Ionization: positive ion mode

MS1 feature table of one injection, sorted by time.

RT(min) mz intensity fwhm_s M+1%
15.61 451.384 1.2e2 33 -
15.61 571.470 1.2e2 15 -
15.61 438.372 1.2e2 5 -
15.61 363.265 7.1e1 4 -
15.61 380.320 6.8e1 6 -
15.61 567.457 6.1e1 7 -
15.61 703.533 5.9e1 5 -
15.61 245.878 5.4e1 19 -
15.61 458.345 5.1e1 9 -
15.61 467.336 5.0e1 6 -
15.61 744.553 4.7e1 6 -
15.61 352.287 4.6e1 6 -
15.61 730.566 4.5e1 7 -
15.61 500.510 4.4e1 16 -
15.61 458.464 3.5e1 6 -
15.61 151.949 3.4e1 7 -
15.62 552.527 1.7e2 13 -
15.62 529.425 1.7e2 7 -
15.62 532.469 1.5e2 23 -
15.62 590.544 1.4e2 25 -
15.62 537.501 1.4e2 10 -
15.62 453.395 1.2e2 14 -
15.62 615.504 1.1e2 9 -
15.62 437.367 1.1e2 25 -
15.62 610.608 9.0e1 21 -
15.62 541.435 8.3e1 29 -
15.62 408.351 7.4e1 5 -
15.62 357.256 7.4e1 19 -
15.62 469.350 7.0e1 4 -
15.62 712.612 6.0e1 6 -
15.62 617.473 5.5e1 4 -
15.62 420.336 5.0e1 5 -
15.62 485.479 4.9e1 4 -
15.62 597.605 4.3e1 8 -
15.62 392.295 3.9e1 3 -
15.62 101.507 3.5e1 14 -
15.62 718.698 3.3e1 8 -
15.62 791.558 3.2e1 5 -
15.63 454.389 1.6e2 5 -
15.63 512.502 1.3e2 35 -
15.63 551.505 1.3e2 8 -
15.63 598.504 1.1e2 5 -
15.63 419.326 1.0e2 9 -
15.63 425.360 9.8e1 6 -
15.63 593.563 7.8e1 4 -
15.63 415.291 6.2e1 8 -
15.63 174.960 3.5e1 5 -
15.64 574.515 1.6e2 8 -
15.64 489.401 1.3e2 5 -
15.64 515.411 1.0e2 3 -
15.64 601.515 1.0e2 4 -
15.64 611.513 8.3e1 5 -
15.64 363.271 7.7e1 9 -
15.64 511.393 6.5e1 3 -
15.64 555.557 5.5e1 5 -
15.64 726.634 4.2e1 5 -
15.64 509.467 1.6e2 10 -
15.64 518.449 1.5e2 63 -
15.64 560.503 1.4e2 4 -
15.64 540.536 1.4e2 18 -
15.64 423.353 1.3e2 6 -
15.64 622.600 1.2e2 9 -
15.64 516.426 9.0e1 4 -
15.64 351.263 6.3e1 7 -
15.64 442.421 5.7e1 9 -
15.64 525.401 5.5e1 5 -
15.64 707.492 5.1e1 4 -
15.64 621.421 4.6e1 4 -
15.64 373.237 4.3e1 8 -
15.64 102.090 3.9e1 12 -
15.64 339.343 3.4e1 5 -
15.65 573.475 1.4e2 6 -
15.65 511.481 1.3e2 6 -
15.65 585.487 1.1e2 9 -
15.65 436.366 9.3e1 6 -
15.65 589.531 9.1e1 4 -
15.65 469.435 8.2e1 5 -
15.65 641.533 6.8e1 5 -
15.65 678.656 6.6e1 7 -
15.65 790.580 5.6e1 9 -
15.65 458.352 4.8e1 4 -
15.65 686.634 4.4e1 2 -
15.65 368.298 3.7e1 8 -
15.66 506.456 1.7e2 51 -
15.66 485.371 1.3e2 9 -
15.66 553.537 9.2e1 8 -
15.66 422.358 7.8e1 4 -
15.66 671.545 6.8e1 4 -
15.66 669.547 5.9e1 6 -
15.66 652.656 4.9e1 5 -
15.66 387.255 4.3e1 6 -
15.67 338.333 1.6e2 12 -
15.67 587.493 1.1e2 5 -
15.67 555.440 8.8e1 10 -
15.67 605.564 7.9e1 4 -
15.67 554.449 6.9e1 6 -
15.67 699.567 6.8e1 4 -
15.67 456.440 6.4e1 6 -
15.67 597.597 5.2e1 10 -
15.67 453.780 3.9e1 6 -
15.68 551.513 1.4e2 4 -
15.68 494.450 1.4e2 4 -
15.68 608.586 1.4e2 6 55
15.68 539.510 1.0e2 8 -
15.68 527.415 9.9e1 6 -
15.68 464.392 9.7e1 3 -
15.68 284.907 8.4e1 9 -
15.68 596.496 6.7e1 9 -
15.68 446.336 6.5e1 8 -
15.68 431.332 6.4e1 4 -
15.68 624.521 6.1e1 5 -
15.68 426.379 5.9e1 12 -
15.68 598.608 4.4e1 7 -
15.68 499.499 4.3e1 4 -
15.68 486.489 4.2e1 4 -
15.68 432.337 3.6e1 8 -
15.69 554.549 1.3e2 11 -
15.69 604.552 1.3e2 4 -
15.69 502.419 8.1e1 4 -
15.69 674.633 6.9e1 5 -
15.69 497.366 5.2e1 5 -
15.69 465.397 1.7e2 13 -
15.69 566.550 1.7e2 6 -
15.69 507.453 1.5e2 42 -
15.69 466.414 1.3e2 10 -
15.69 599.498 1.2e2 8 -
15.69 516.433 9.7e1 3 -
15.69 450.379 9.4e1 14 -
15.69 633.575 8.6e1 3 -
15.69 674.644 7.6e1 7 -
15.69 413.364 5.3e1 5 -
15.69 339.267 5.1e1 9 -
15.70 437.368 1.2e2 6 -
15.70 558.480 1.2e2 20 -
15.70 439.385 1.0e2 4 -
15.70 567.533 9.2e1 4 -
15.70 684.571 8.3e1 5 -
15.70 363.267 8.2e1 6 -
15.70 407.327 8.0e1 16 -
15.70 581.571 7.2e1 6 -
15.70 568.453 7.1e1 3 -
15.70 469.340 6.7e1 3 -
15.70 554.435 6.3e1 3 -
15.70 412.371 5.0e1 4 -
15.70 383.320 4.7e1 6 -
15.70 542.555 4.4e1 6 -
15.70 611.619 3.8e1 7 -
15.70 728.575 3.2e1 4 -
15.71 549.495 1.5e2 14 -
15.71 526.521 1.3e2 9 -
15.71 618.567 1.3e2 6 -
15.71 530.439 1.2e2 5 -
15.71 608.597 1.2e2 5 -
15.71 603.529 1.1e2 6 -
15.71 544.464 1.1e2 12 -
15.71 702.528 1.0e2 9 -
15.71 490.416 1.0e2 13 -
15.71 351.268 7.3e1 5 -
15.71 514.410 6.7e1 5 -
15.71 415.298 6.0e1 7 -
15.71 500.502 5.9e1 6 -
15.71 625.630 5.0e1 8 -
15.71 426.390 4.7e1 4 -
15.71 494.800 4.1e1 6 -
15.72 579.548 1.1e2 8 -
15.72 596.589 1.0e2 7 -
15.72 616.458 9.0e1 4 -
15.72 431.325 7.5e1 13 -
15.72 525.390 6.1e1 5 -
15.72 223.984 6.1e1 32 -
15.72 398.347 4.5e1 6 -
15.72 570.593 4.1e1 5 -
15.72 428.404 3.8e1 6 -
15.73 563.506 1.4e2 13 -
15.73 644.594 8.2e1 6 -
15.73 462.383 8.2e1 14 -
15.73 474.377 7.2e1 15 -
15.73 384.336 6.9e1 10 -
15.73 427.379 6.9e1 4 -
15.73 406.324 4.8e1 11 -
15.73 704.679 4.4e1 7 -
15.73 355.281 3.8e1 3 -
15.73 432.328 3.5e1 3 -
15.74 575.516 1.1e2 9 -
15.74 141.980 8.8e1 3 -
15.74 698.594 8.1e1 6 -
15.74 393.307 5.5e1 11 -
15.74 513.508 4.9e1 3 -
15.74 678.244 4.9e1 20 -
15.74 313.228 4.6e1 3 -
15.74 367.307 4.3e1 7 -
15.74 361.241 3.7e1 4 -
15.75 580.563 1.7e2 31 -
15.75 604.563 1.4e2 6 -
15.75 511.481 1.2e2 5 -
15.75 584.482 1.2e2 9 -
15.75 642.565 8.6e1 8 -
15.75 500.408 5.9e1 5 -
15.75 539.414 5.6e1 7 -
15.75 420.339 5.4e1 5 -
15.75 663.448 5.1e1 7 -
15.75 696.593 4.9e1 3 -
15.75 472.372 4.5e1 4 -
15.75 751.508 4.2e1 8 -
15.75 336.289 3.9e1 5 -
15.75 537.494 1.6e2 13 -
15.75 515.415 1.2e2 7 -
15.75 363.272 9.1e1 4 -
15.75 707.476 4.9e1 5 -
15.75 282.273 4.1e1 4 -
15.76 592.561 1.6e2 31 -
15.76 489.401 1.4e2 6 -
15.76 459.348 1.3e2 26 -
15.76 634.611 1.2e2 9 -
15.76 553.535 1.1e2 3 -
15.76 612.504 1.1e2 7 -
15.76 427.371 7.9e1 6 -
15.76 630.469 6.4e1 8 -
15.76 716.544 5.8e1 4 -
15.76 385.266 5.0e1 5 -
15.76 385.339 4.3e1 5 -
15.76 472.477 3.6e1 7 -
15.77 531.445 1.7e2 3 -
15.77 141.982 9.1e1 21 -
15.77 511.371 8.2e1 6 -
15.77 672.622 6.8e1 8 -
15.77 669.278 6.5e1 5 -
15.77 500.495 5.9e1 3 -
15.77 583.584 5.0e1 7 -
15.77 499.492 4.6e1 4 -
15.77 453.777 4.4e1 7 -
15.78 480.433 1.4e2 25 -
15.78 619.572 8.3e1 6 -
15.78 686.638 5.7e1 3 -
15.79 573.479 1.6e2 5 -
15.79 452.391 1.3e2 23 -
15.79 596.603 9.8e1 3 -
15.79 467.339 6.3e1 5 -
15.79 688.517 5.2e1 7 -
15.79 403.290 4.0e1 5 -
15.79 689.658 3.5e1 5 -
15.80 592.563 1.6e2 4 -
15.80 571.459 1.6e2 7 -
15.80 602.538 1.4e2 9 -
15.80 495.443 1.4e2 5 -
15.80 478.413 1.2e2 16 -
15.80 425.360 1.2e2 5 -
15.80 512.399 1.2e2 21 -
15.80 555.446 1.1e2 12 -
15.80 366.309 9.7e1 50 -
15.80 662.633 9.5e1 12 -
15.80 502.409 8.8e1 9 -
15.80 696.613 6.0e1 4 -
15.80 245.873 4.4e1 10 -
15.80 761.572 4.0e1 4 -
15.80 115.965 3.8e1 3 -
15.80 489.392 1.7e2 7 -
15.80 601.494 1.5e2 5 -
15.80 481.430 1.5e2 6 -
15.80 495.452 1.5e2 20 -
15.80 577.528 1.4e2 16 -
15.80 559.474 1.4e2 27 -
15.80 453.396 1.3e2 7 -
15.80 425.364 1.1e2 11 -
15.80 646.606 1.1e2 8 -
15.80 439.375 1.1e2 10 -
15.80 516.427 1.0e2 5 -
15.80 419.322 1.0e2 2 -
15.80 391.287 9.8e1 3 -
15.80 484.477 9.8e1 25 41
15.80 408.344 8.2e1 11 -
15.80 652.644 7.7e1 10 -
15.80 678.664 7.3e1 11 -
15.80 375.263 7.0e1 14 -
15.80 713.600 4.7e1 5 -
15.80 327.253 4.6e1 5 -
15.80 373.243 4.2e1 10 -
15.80 791.588 3.9e1 3 -
15.81 620.591 1.5e2 9 48
15.81 561.495 1.4e2 38 -
15.81 467.416 1.2e2 10 -
15.81 380.318 7.7e1 6 -
15.81 611.601 6.2e1 6 -
15.81 413.366 6.2e1 6 -
15.81 458.350 5.0e1 6 -
15.82 487.381 1.5e2 13 -
15.82 583.475 1.1e2 11 -
15.82 474.377 9.4e1 10 -
15.82 481.330 5.0e1 7 -
15.82 756.606 4.2e1 4 -
15.83 557.457 1.6e2 8 -
15.83 588.530 1.6e2 52 -
15.83 543.443 1.5e2 21 -
15.83 485.375 1.4e2 12 -
15.83 476.398 1.1e2 22 -
15.83 579.551 1.0e2 6 -
15.83 643.541 8.9e1 4 -
15.83 664.641 8.7e1 6 -
15.83 582.472 8.0e1 4 -
15.83 525.392 7.2e1 4 -
15.83 500.400 7.1e1 5 -
15.83 426.381 6.2e1 8 -
15.83 395.327 5.7e1 17 -
15.83 412.363 5.5e1 5 -
15.83 398.216 5.5e1 6 -
15.83 394.338 5.4e1 6 -
15.83 724.600 4.6e1 4 -
15.83 361.243 3.9e1 11 -
15.84 494.455 1.7e2 16 -
15.84 537.498 1.7e2 7 -
15.84 459.356 1.6e2 4 -
15.84 526.516 1.6e2 10 -
15.84 547.480 1.5e2 6 -
15.84 622.600 1.4e2 5 -
15.84 492.430 1.4e2 43 -
15.84 569.469 1.3e2 5 -
15.84 581.560 1.3e2 4 -
15.84 541.431 1.1e2 8 -
15.84 409.343 1.1e2 41 -
15.84 568.566 1.1e2 15 -
15.84 464.396 1.1e2 19 -
15.84 365.282 9.2e1 13 -
15.84 540.428 9.2e1 12 -
15.84 422.351 9.1e1 18 -
15.84 431.325 9.1e1 32 -
15.84 671.548 8.8e1 5 -
15.84 486.380 7.5e1 12 -
15.84 556.563 5.9e1 3 -
15.84 542.544 5.3e1 5 -
15.84 336.285 4.9e1 10 -
15.84 788.594 4.9e1 5 -
15.85 503.413 1.7e2 36 -
15.85 546.479 1.7e2 10 -
15.85 615.501 1.6e2 9 -
15.85 506.448 1.6e2 20 -
15.85 601.505 1.5e2 5 -
15.85 604.554 1.5e2 3 -
15.85 634.602 1.3e2 7 56
15.85 632.590 1.3e2 25 -
15.85 656.555 1.2e2 11 -
15.85 497.467 1.0e2 12 -
15.85 469.436 9.0e1 15 -
15.85 488.389 8.7e1 13 -
15.85 683.551 7.9e1 4 -
15.85 354.287 6.0e1 5 -
15.85 514.522 5.9e1 13 -
15.85 691.644 5.6e1 6 -
15.85 513.506 5.4e1 5 -
15.85 711.596 5.4e1 6 -
15.85 570.584 4.3e1 13 -
15.86 496.462 1.7e2 4 -
15.86 480.422 1.5e2 11 -
15.86 532.463 1.5e2 7 -
15.86 406.923 1.4e2 7 26
15.86 498.392 1.4e2 10 -
15.86 575.517 1.2e2 9 -
15.86 703.529 8.5e1 7 -
15.86 514.413 8.2e1 10 -
15.86 102.087 6.6e1 10 -
15.86 429.309 6.1e1 4 -
15.86 341.277 6.0e1 25 -
15.86 387.268 5.7e1 5 -
15.86 354.185 4.9e1 6 -
15.86 760.571 4.7e1 5 -
15.86 145.952 4.6e1 6 -
15.86 519.448 1.7e2 34 -
15.86 493.429 1.5e2 10 -
15.86 599.502 1.4e2 6 -
15.86 439.385 1.1e2 4 -
15.86 476.392 1.1e2 7 -
15.86 419.324 1.1e2 29 -
15.86 616.565 1.1e2 12 -
15.86 645.544 1.1e2 3 -
15.86 483.446 1.1e2 12 -
15.86 582.579 1.0e2 10 -
15.86 450.375 9.9e1 7 -
15.86 650.638 9.9e1 16 -
15.86 462.378 7.6e1 4 -
15.86 351.259 6.8e1 7 -
15.86 284.906 6.5e1 10 -
15.86 729.585 5.4e1 3 -
15.86 399.362 4.4e1 6 -
15.86 494.807 3.9e1 7 -
15.87 571.467 1.7e2 8 -
15.87 658.508 1.5e2 14 -
15.87 626.540 1.2e2 4 -
15.87 511.485 1.2e2 15 -
15.87 670.564 1.1e2 10 -
15.87 648.621 1.1e2 17 -
15.87 595.587 8.2e1 10 -
15.87 581.459 8.1e1 9 -
15.87 351.264 8.1e1 7 -
15.87 672.618 7.5e1 6 -
15.87 528.532 7.2e1 5 -
15.87 500.497 4.5e1 7 -
15.88 509.463 1.6e2 5 -
15.88 540.531 1.6e2 25 -
15.88 543.436 1.5e2 11 -
15.88 506.453 1.4e2 3 -
15.88 526.522 1.3e2 6 -
